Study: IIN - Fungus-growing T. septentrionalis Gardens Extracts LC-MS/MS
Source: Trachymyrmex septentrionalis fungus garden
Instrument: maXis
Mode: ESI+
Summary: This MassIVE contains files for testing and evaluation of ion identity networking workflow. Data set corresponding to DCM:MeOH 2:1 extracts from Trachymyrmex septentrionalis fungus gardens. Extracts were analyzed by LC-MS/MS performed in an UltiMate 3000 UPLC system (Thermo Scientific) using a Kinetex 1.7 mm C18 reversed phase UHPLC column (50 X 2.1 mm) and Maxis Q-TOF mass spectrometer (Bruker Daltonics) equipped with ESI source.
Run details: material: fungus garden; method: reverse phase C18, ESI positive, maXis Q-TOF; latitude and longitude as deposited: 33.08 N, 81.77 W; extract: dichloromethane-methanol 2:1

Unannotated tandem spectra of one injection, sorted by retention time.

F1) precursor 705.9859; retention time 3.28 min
644.0132: 100; 158.1186: 35; 602.0217: 34; 236.0426: 21; 645.0153: 20; 510.8211: 19;
332.0397: 19; 576.2991: 18; 584.8842: 17; 542.1207: 17; 538.0844: 16; 514.7731: 15;
192.0274: 15; 500.9164: 13; 619.9610: 13; 423.2003: 13; 603.0301: 13; 612.6432: 13

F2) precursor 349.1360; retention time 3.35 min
132.0803: 100; 178.0915: 21; 182.1299: 17; 156.0667: 16; 96.0385: 14; 133.0932: 13;
179.0733: 13; 229.1109: 13; 120.0815: 12; 201.1595: 11; 243.1167: 10; 282.0739: 10;
347.2109: 10; 204.8923: 9; 290.1321: 9; 298.8848: 8; 166.0441: 7; 228.0504: 7

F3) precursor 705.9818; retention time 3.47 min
644.0135: 100; 602.0176: 60; 685.9817: 19; 622.0256: 17; 703.9149: 16; 424.9930: 16;
181.0515: 15; 631.2679: 14; 467.6715: 14; 254.1091: 13; 428.2252: 13; 454.1248: 13;
321.1756: 12; 703.2094: 12; 401.1244: 11; 268.0896: 10; 546.8209: 10; 383.0360: 9

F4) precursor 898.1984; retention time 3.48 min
277.1783: 100; 278.1800: 16; 644.0203: 16; 277.1401: 3; 278.1354: 3; 602.0325: 3;
218.1094: 3; 664.0176: 2

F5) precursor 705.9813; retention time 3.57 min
644.0114: 100; 705.9766: 41; 645.0215: 30; 602.0259: 23; 617.2728: 17; 637.9676: 15;
641.0062: 14; 230.0907: 14; 158.1149: 14; 387.1607: 13; 643.9172: 12; 563.2592: 12;
168.0342: 12; 539.9092: 11; 582.1384: 11; 643.9407: 11; 582.0157: 11; 540.9111: 10

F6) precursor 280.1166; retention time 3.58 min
178.0490: 100; 192.0635: 44; 234.1107: 29; 179.0556: 8; 235.1112: 6; 278.1890: 6;
166.0458: 5; 260.1499: 5; 178.0209: 5; 194.0816: 5; 163.0383: 4; 123.0394: 4;
225.9085: 4; 124.0828: 4; 136.0323: 4; 165.0688: 3; 184.0706: 3; 197.0814: 3

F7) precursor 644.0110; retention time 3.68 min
644.0106: 100; 602.0208: 89; 582.0262: 28; 327.1691: 18; 603.0406: 18; 622.0721: 15;
414.0997: 14; 619.9577: 14; 409.9973: 13; 597.9498: 13; 332.9204: 12; 540.0099: 12;
309.0663: 11; 331.9813: 11; 421.0394: 11; 601.9465: 11; 602.0865: 11; 372.0099: 11

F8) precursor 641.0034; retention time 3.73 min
602.0184: 100; 641.0052: 25; 158.1191: 20; 393.9640: 18; 537.2438: 18; 567.1172: 17;
216.1331: 17; 349.0534: 17; 209.0771: 16; 603.0502: 16; 538.2871: 15; 159.0603: 14;
546.7253: 13; 536.1481: 12; 456.0155: 12; 428.9756: 12; 511.1801: 12; 326.8674: 12

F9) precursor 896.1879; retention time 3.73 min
275.1659: 100; 644.0085: 57; 277.1795: 54; 276.1695: 26; 210.0428: 12; 232.0655: 12;
807.9990: 11; 647.0471: 10; 706.0009: 9; 186.9190: 9; 848.3912: 9; 856.4543: 9;
276.8197: 8; 351.1847: 8; 646.0482: 8; 662.9860: 8; 534.9007: 8; 676.2797: 8

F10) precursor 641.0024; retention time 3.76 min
602.0170: 100; 641.0037: 21; 603.0223: 13; 468.0879: 11; 517.5383: 10; 257.1960: 10;
583.0126: 9; 479.9825: 8; 408.9654: 8; 522.0035: 8; 575.7255: 8; 403.1094: 8;
283.0383: 8; 297.1021: 8; 293.0557: 7; 373.9617: 7; 568.7825: 7; 601.9578: 7

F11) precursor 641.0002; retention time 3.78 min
602.0291: 100; 640.9928: 37; 540.0020: 18; 603.0430: 15; 226.9561: 13; 574.1378: 11;
602.1893: 11; 132.1052: 11; 294.9789: 11; 562.0129: 10; 540.9636: 10; 582.9641: 10;
601.9319: 10; 527.1508: 10; 577.9747: 9; 159.1227: 9; 563.9205: 9; 406.0979: 9

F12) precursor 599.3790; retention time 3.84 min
133.0855: 100; 177.1085: 31; 221.1406: 29; 309.1913: 19; 178.1141: 16; 144.0762: 13;
162.9132: 13; 160.1053: 13; 437.0081: 12; 557.9969: 12; 176.0953: 12; 535.1132: 12;
595.3005: 12; 542.3170: 11; 378.6549: 10; 409.2351: 10; 513.2062: 10; 271.1628: 10

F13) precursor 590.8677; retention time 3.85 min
133.0852: 100; 289.1319: 30; 177.1108: 30; 135.0986: 25; 162.0155: 23; 217.1279: 21;
163.0314: 20; 365.1346: 19; 276.0845: 18; 552.2343: 18; 221.1334: 17; 157.0813: 17;
243.1230: 17; 574.3181: 17; 260.0945: 17; 353.0802: 16; 408.9934: 16; 489.0177: 16

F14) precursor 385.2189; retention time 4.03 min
385.2201: 100; 221.1500: 21; 187.0668: 21; 147.0826: 20; 264.1309: 18; 249.9697: 16;
307.0121: 15; 324.8293: 14; 147.1157: 13; 121.0288: 13; 275.9947: 12; 300.0342: 10;
369.3514: 8; 366.9779: 5

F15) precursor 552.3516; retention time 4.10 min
133.0852: 100; 177.1103: 19; 124.0794: 19; 248.1001: 15; 166.0914: 15; 447.2651: 14;
399.1617: 13; 155.0932: 13; 175.0920: 12; 367.1014: 12; 222.1359: 12; 281.0939: 12;
458.1213: 11; 446.8199: 10; 390.0712: 10; 321.1183: 10; 113.0572: 9; 426.9967: 9

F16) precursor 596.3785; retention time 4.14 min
177.1100: 100; 133.0854: 88; 124.0814: 42; 457.1922: 17; 561.2630: 16; 283.1757: 16;
536.0614: 16; 157.0846: 16; 262.1262: 15; 204.0652: 15; 131.0702: 14; 274.1777: 14;
417.1487: 12; 593.0368: 12; 403.2277: 12; 192.0965: 12; 388.8100: 12; 419.2050: 12

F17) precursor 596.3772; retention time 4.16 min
133.0843: 100; 177.1112: 43; 124.0808: 17; 178.1102: 15; 397.2430: 15; 305.1393: 15;
221.1462: 13; 219.1191: 12; 518.3339: 11; 476.7197: 11; 256.1252: 10; 433.8088: 9;
554.2798: 9; 195.1224: 9; 536.0907: 9; 453.0029: 8; 396.9747: 8; 565.2026: 7

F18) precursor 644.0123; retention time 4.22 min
602.0262: 100; 644.0090: 95; 133.0851: 32; 585.0322: 19; 115.0712: 17; 641.0306: 13;
319.1122: 13; 563.0778: 13; 188.0889: 12; 535.6870: 11; 124.0799: 11; 134.0847: 11;
394.9882: 11; 331.1841: 11; 268.9125: 11; 517.9980: 11; 606.2433: 10; 233.0472: 10

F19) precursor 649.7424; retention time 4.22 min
133.0851: 100; 177.1119: 31; 260.9796: 23; 102.0652: 22; 175.0979: 21; 475.8518: 21;
489.1215: 19; 221.1291: 16; 320.0958: 15; 500.2314: 15; 448.9710: 15; 180.1063: 14;
353.2180: 14; 433.2906: 14; 516.2363: 13; 311.1990: 13; 277.2144: 12; 241.1736: 12

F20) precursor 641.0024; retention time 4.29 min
602.0211: 100; 133.0831: 33; 319.9955: 28; 603.0204: 27; 270.1210: 27; 640.9973: 22;
441.0949: 21; 179.0831: 20; 129.0586: 19; 281.1803: 17; 426.8747: 17; 208.9834: 17;
323.1514: 17; 439.2299: 17; 209.1511: 16; 337.1293: 16; 457.2816: 16; 261.1010: 16

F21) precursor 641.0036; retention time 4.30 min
602.0215: 100; 540.0108: 18; 345.1995: 15; 626.5648: 15; 548.7723: 15; 288.1655: 14;
290.9700: 14; 145.0441: 14; 133.0829: 13; 203.0639: 13; 308.9926: 12; 561.0213: 12;
603.0054: 11; 602.0958: 11; 470.9804: 11; 175.0916: 11; 178.8999: 11; 350.1956: 11

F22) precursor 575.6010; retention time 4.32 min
133.0865: 100; 177.1099: 38; 102.0682: 30; 168.0658: 27; 199.1307: 26; 155.1005: 19;
265.1576: 18; 221.1333: 18; 524.6647: 15; 135.0898: 15; 415.9702: 15; 393.2105: 14;
459.2884: 14; 166.0905: 14; 146.0920: 13; 124.0797: 13; 168.1150: 13; 161.1049: 13

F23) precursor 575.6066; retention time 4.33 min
133.0816: 100; 177.1095: 44; 103.0754: 24; 146.0907: 23; 175.0989: 20; 124.0761: 18;
265.1646: 17; 178.1116: 17; 434.8586: 17; 207.0161: 16; 570.3250: 16; 524.2989: 15;
131.0718: 15; 542.1539: 15; 353.2144: 14; 234.1402: 14; 558.3323: 14; 428.2182: 13

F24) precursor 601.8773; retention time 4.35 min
102.0673: 100; 133.0832: 94; 177.1134: 55; 144.0742: 37; 134.0847: 30; 168.1028: 29;
124.0790: 29; 155.0936: 21; 446.9284: 20; 271.1375: 19; 115.0744: 18; 147.1012: 18;
139.0554: 18; 487.0450: 18; 133.1123: 18; 217.0367: 17; 583.0749: 16; 221.1360: 16

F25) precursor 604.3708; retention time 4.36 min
133.0855: 100; 177.1126: 76; 166.0896: 46; 221.1372: 41; 265.1626: 36; 144.0735: 31;
142.0867: 28; 124.0790: 23; 393.2028: 21; 373.2020: 21; 199.1308: 20; 196.0757: 18;
569.2881: 17; 287.1497: 17; 102.0670: 16; 258.0779: 16; 135.0937: 16; 215.0205: 16

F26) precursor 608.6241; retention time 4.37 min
177.1107: 100; 133.0870: 83; 102.0668: 44; 178.1158: 32; 155.0991: 27; 134.0916: 22;
113.0567: 21; 178.0125: 17; 331.1913: 17; 142.0856: 16; 395.9600: 16; 200.0940: 15;
236.0626: 15; 164.0155: 15; 243.1481: 14; 188.0123: 14; 544.1830: 14; 282.1989: 14

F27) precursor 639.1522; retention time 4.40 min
133.0861: 100; 177.1102: 63; 602.0362: 24; 102.0662: 17; 603.0203: 15; 124.0775: 15;
178.1084: 13; 134.0901: 13; 283.1790: 13; 613.3395: 12; 174.0725: 12; 254.1420: 11;
330.1356: 11; 264.8017: 10; 146.1021: 10; 382.1336: 9; 557.3284: 9; 179.1181: 9

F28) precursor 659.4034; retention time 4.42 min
133.0838: 100; 177.1092: 89; 254.1414: 29; 276.1591: 28; 124.0816: 27; 144.0692: 25;
219.1196: 23; 146.0930: 22; 221.1358: 20; 602.0121: 20; 178.1136: 19; 175.0960: 19;
188.0967: 15; 131.0647: 14; 157.0827: 14; 174.0733: 14; 130.0634: 14; 159.0957: 14

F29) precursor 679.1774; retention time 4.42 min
133.0851: 100; 177.1107: 74; 102.0642: 28; 221.1349: 25; 155.0962: 20; 178.1132: 19;
175.0974: 16; 144.0786: 13; 265.1566: 13; 219.1085: 12; 353.2191: 12; 168.1059: 11;
229.1427: 11; 188.1009: 10; 205.7766: 9; 287.1572: 9; 309.2093: 9; 131.0708: 9

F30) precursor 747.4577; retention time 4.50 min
133.0843: 100; 177.1105: 90; 221.1332: 35; 131.0702: 17; 232.1314: 16; 199.1243: 14;
353.2146: 14; 265.1634: 13; 283.1750: 13; 146.0943: 13; 175.0897: 12; 178.1145: 11;
410.0344: 10; 309.1953: 9; 115.0747: 9; 196.0808: 9; 221.1079: 9; 173.0838: 8

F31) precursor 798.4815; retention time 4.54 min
133.0848: 100; 177.1100: 76; 155.1016: 32; 175.1015: 31; 199.1222: 20; 124.0799: 19;
115.0725: 19; 188.1017: 16; 203.1225: 14; 131.0699: 13; 117.0889: 12; 221.1316: 11;
122.8701: 10; 161.1201: 10; 245.1473: 10; 144.0769: 9; 159.1006: 8; 212.1534: 8

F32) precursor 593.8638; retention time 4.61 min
133.0857: 100; 177.1108: 72; 221.1360: 29; 102.0668: 27; 146.0947: 20; 437.2553: 19;
251.1231: 15; 124.0812: 14; 178.1132: 13; 569.3315: 13; 188.1081: 13; 582.3093: 11;
175.1203: 10; 327.1572: 10; 286.9843: 10; 525.2899: 10; 218.0980: 10; 321.1343: 10

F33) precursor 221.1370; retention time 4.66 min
209.0087: 100; 219.0730: 80; 207.0336: 59; 152.9539: 43; 177.0961: 32; 191.0461: 30

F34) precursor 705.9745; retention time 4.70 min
644.0066: 100; 133.0847: 49; 177.1115: 43; 124.0788: 33; 221.1327: 31; 175.0972: 20;
705.9839: 18; 102.0676: 17; 199.1203: 16; 645.0216: 13; 188.1036: 10; 309.1876: 10;
463.2753: 9; 175.0772: 9; 187.0977: 9; 134.0891: 9; 225.1111: 9; 117.0854: 8

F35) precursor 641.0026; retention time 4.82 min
602.0211: 100; 102.0643: 35; 603.0223: 27; 250.8039: 26; 487.7433: 26; 274.8831: 20;
182.0844: 20; 349.1796: 19; 313.0743: 17; 637.9974: 16; 638.3662: 15; 518.8820: 15;
519.9841: 15; 540.0128: 15; 595.3127: 15; 105.9860: 15; 278.0884: 15; 453.2330: 15

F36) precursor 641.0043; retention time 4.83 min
602.0209: 100; 641.0049: 67; 133.0901: 42; 603.0356: 35; 319.0058: 32; 328.9947: 31;
562.0429: 29; 341.1593: 25; 590.3593: 24; 173.0941: 23; 638.3515: 21; 428.1089: 18;
519.9609: 17; 568.7149: 17; 220.1115: 16; 347.1631: 16; 441.1340: 16; 639.2858: 16

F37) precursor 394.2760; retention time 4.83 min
232.1673: 100; 233.1723: 31; 133.0639: 22; 134.0668: 17; 150.0869: 13; 100.1110: 9;
214.9172: 9; 151.0710: 8; 120.9745: 8; 249.1727: 7; 204.9365: 7; 290.9763: 6;
149.0214: 6; 232.1245: 6; 191.0516: 6; 231.0525: 6; 227.0809: 6; 272.0982: 6

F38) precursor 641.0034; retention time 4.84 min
602.0240: 100; 641.0074: 32; 132.0455: 21; 540.0038: 19; 124.0802: 19; 357.1979: 17;
280.9793: 17; 455.9919: 16; 601.2249: 16; 413.9700: 15; 527.9778: 15; 609.3223: 15;
161.1387: 15; 325.0932: 14; 120.9804: 14; 625.4127: 14; 117.0903: 14; 499.0762: 14

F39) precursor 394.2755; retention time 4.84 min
232.1693: 100; 150.0905: 31; 133.0624: 21; 233.1727: 19; 170.9330: 7; 150.0568: 7;
159.0450: 6; 317.1619: 5; 246.0513: 5; 295.2295: 5; 366.0460: 4; 134.0697: 3;
359.2202: 3; 332.9041: 3; 234.0675: 2

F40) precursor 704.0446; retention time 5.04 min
644.0148: 100; 213.0260: 18; 431.0303: 14; 665.2763: 11; 266.8757: 11; 447.1862: 11;
517.1306: 11; 564.8397: 10; 411.0620: 10; 216.8580: 10; 428.7991: 10; 177.0892: 10;
274.9400: 10; 192.8875: 9; 324.9008: 9; 227.0076: 9; 314.8210: 9; 328.8848: 9

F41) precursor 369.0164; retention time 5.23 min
288.1579: 100; 250.0674: 24; 284.2865: 17; 107.0727: 16; 228.0504: 16; 333.2072: 16;
245.0671: 15; 109.1009: 14; 229.1536: 14; 120.0438: 13; 319.1408: 13; 162.1370: 12;
329.1107: 12; 258.9122: 12; 181.1158: 11; 237.1510: 11; 193.1220: 11; 248.0733: 11

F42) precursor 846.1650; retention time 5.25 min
644.0060: 100; 225.1082: 20; 644.0757: 12; 269.1631: 12; 734.5632: 9; 645.0049: 9;
661.1505: 8; 335.0426: 8; 454.1375: 7; 759.9623: 7; 528.6817: 7; 644.1610: 7;
225.0763: 6; 225.1539: 6; 292.1896: 6; 590.2756: 6; 494.9989: 5; 718.9851: 5

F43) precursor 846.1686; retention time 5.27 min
644.0160: 100; 645.0159: 17; 225.1487: 16; 385.9961: 8; 620.9296: 8; 512.7856: 7;
139.0080: 7; 320.2132: 7; 321.8190: 6; 776.2463: 6; 161.0994: 6; 490.8025: 6;
295.1018: 6; 482.8376: 6; 391.8347: 6; 537.2765: 6; 665.0871: 6; 750.1346: 6

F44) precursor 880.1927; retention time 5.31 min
259.1655: 100; 644.0139: 29; 286.1020: 15; 232.9251: 12; 720.9857: 10; 260.0493: 9;
645.0023: 9; 646.9806: 9; 260.1294: 8; 415.2019: 8; 804.1926: 7; 471.8818: 7;
283.1630: 7; 210.9672: 6; 441.5219: 6; 627.3738: 6; 440.1749: 6; 261.1595: 6

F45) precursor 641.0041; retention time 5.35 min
602.0286: 100; 240.1642: 22; 390.0210: 19; 168.1052: 19; 129.0766: 18; 494.9095: 18;
529.2556: 15; 443.2622: 15; 549.0118: 14; 604.0076: 14; 239.1403: 14; 601.7452: 14;
520.2404: 13; 384.2070: 13; 448.9837: 13; 503.9644: 13; 180.1747: 12; 567.2792: 12

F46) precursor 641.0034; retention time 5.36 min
602.0206: 100; 641.0028: 33; 603.0399: 28; 562.0088: 26; 395.9563: 19; 474.8009: 17;
496.9386: 16; 295.1157: 16; 639.0054: 15; 538.9608: 15; 291.9002: 14; 133.0831: 14;
470.9584: 13; 341.2334: 13; 563.1370: 13; 533.2457: 13; 483.2098: 12; 246.2439: 12

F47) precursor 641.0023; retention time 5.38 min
602.0245: 100; 603.0414: 19; 582.0159: 15; 397.0258: 12; 146.0922: 12; 254.7785: 10;
247.2617: 10; 501.2537: 8; 172.0323: 8; 602.1474: 8; 177.1138: 8; 362.8330: 7;
485.0724: 7; 491.9355: 7; 356.0673: 7; 484.3004: 7; 353.9257: 6; 640.9961: 6

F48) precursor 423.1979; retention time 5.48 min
423.1954: 100; 313.2067: 20; 133.1061: 11; 249.1417: 10; 234.9674: 10; 127.0759: 9;
207.8442: 9; 327.1235: 9; 198.9373: 8; 214.9179: 8; 344.8188: 7; 359.2509: 7;
177.0053: 7; 196.1275: 6; 111.0781: 6; 279.1053: 6; 230.8583: 6; 183.0323: 5

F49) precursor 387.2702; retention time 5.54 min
387.2702: 100; 191.1424: 21; 171.1575: 16; 305.0947: 16; 259.8093: 15; 250.9364: 15;
175.1107: 14; 132.0663: 13; 226.9320: 13; 221.0061: 12; 152.8907: 12; 319.1885: 11;
248.0255: 10; 308.2504: 9; 198.1150: 8; 360.1855: 7; 349.1614: 6; 330.1193: 6

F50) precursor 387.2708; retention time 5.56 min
191.1406: 100; 387.2657: 27; 139.0109: 23; 107.0831: 22; 263.1230: 19; 185.0927: 18;
333.9103: 18; 165.1195: 17; 192.1471: 17; 259.0185: 16; 135.0718: 14; 226.0410: 13;
156.0374: 11; 285.0904: 11; 273.1666: 11; 349.1458: 8; 201.1581: 5

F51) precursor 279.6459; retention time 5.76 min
184.0797: 100; 112.9878: 99; 181.0228: 60; 240.0968: 60; 198.9717: 52; 124.0369: 49;
149.0316: 40; 166.0677: 40; 124.1221: 39; 124.9989: 38; 97.9542: 37; 251.0315: 36;
264.1642: 35; 181.7822: 34; 131.0456: 32; 162.9472: 30; 170.0656: 30; 166.0218: 29

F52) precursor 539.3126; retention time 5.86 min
483.2487: 100; 104.1039: 14; 539.3171: 9; 503.2554: 6; 337.2744: 5; 147.1138: 5;
146.9791: 5; 509.7908: 4; 502.2660: 4; 216.9168: 4; 383.1292: 4; 484.2476: 4;
503.3367: 4; 522.7319: 4; 525.3950: 4; 439.2318: 3; 483.1822: 3; 337.2056: 3

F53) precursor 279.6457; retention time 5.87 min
184.0701: 100; 104.1063: 44; 112.9905: 34; 271.1413: 22; 181.0277: 19; 198.9700: 19;
192.9615: 18; 105.0692: 17; 162.9480: 17; 130.0228: 16; 189.0341: 14; 158.0402: 14;
242.1079: 12; 125.0026: 12; 149.0246: 11; 216.9824: 11; 236.9771: 10; 198.8513: 10

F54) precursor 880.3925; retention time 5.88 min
880.3965: 100; 820.3697: 38; 760.3471: 33; 821.3785: 20; 644.0166: 18; 398.2510: 15;
542.3264: 14; 814.4219: 14; 622.0254: 14; 283.0215: 13; 219.1288: 13; 525.2667: 13;
358.7750: 13; 378.2278: 12; 727.3225: 12; 327.2249: 11; 194.1087: 11; 378.2694: 10

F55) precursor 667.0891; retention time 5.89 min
622.0283: 100; 623.0270: 12; 540.0108: 10; 477.9869: 3; 624.0384: 3

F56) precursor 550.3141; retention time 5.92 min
337.2723: 100; 338.2770: 41; 116.0691: 10; 135.1153: 7; 263.2482: 7; 95.0863: 6;
339.2802: 6; 419.2308: 4; 162.1416: 4; 494.0023: 4; 105.0705: 4; 161.1326: 4;
121.1029: 4; 394.8535: 4; 338.3185: 4; 165.1640: 4; 395.2990: 3; 488.8290: 3

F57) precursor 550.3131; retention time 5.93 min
337.2717: 100; 338.2733: 31; 154.9516: 17; 449.1990: 16; 233.9285: 15; 494.2333: 14;
177.1639: 13; 111.1137: 12; 265.1612: 11; 227.9688: 11; 354.9409: 11; 109.0972: 10;
116.0727: 10; 515.2508: 9; 151.1090: 9; 196.0290: 9; 415.1245: 9; 364.1362: 9

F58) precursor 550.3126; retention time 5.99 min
116.0683: 100; 337.2696: 42; 338.2765: 12; 117.0713: 5; 378.3058: 4; 134.0765: 4;
109.1006: 3; 493.9948: 3; 339.2858: 3; 430.0673: 3; 345.0329: 2; 374.9717: 2;
137.1330: 2

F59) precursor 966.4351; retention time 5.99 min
966.4288: 100; 404.2629: 21; 906.3937: 18; 594.2819: 15; 347.2226: 14; 344.2473: 13;
565.0839: 13; 465.2859: 12; 164.1409: 11; 409.2097: 11; 489.2455: 10; 282.1779: 10;
202.0890: 10; 346.2419: 10; 444.9210: 10; 726.3650: 10; 146.0684: 9; 465.2115: 9

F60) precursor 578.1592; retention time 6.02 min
459.2462: 100; 240.0973: 79; 104.1044: 70; 192.9556: 69; 184.0682: 64; 518.3269: 57;
112.9859: 56; 478.2568: 53; 534.2811: 53; 460.2437: 39; 179.0384: 36; 149.0309: 35;
210.9634: 34; 477.1869: 34; 314.0630: 33; 150.0253: 33; 160.1119: 33; 500.2311: 30
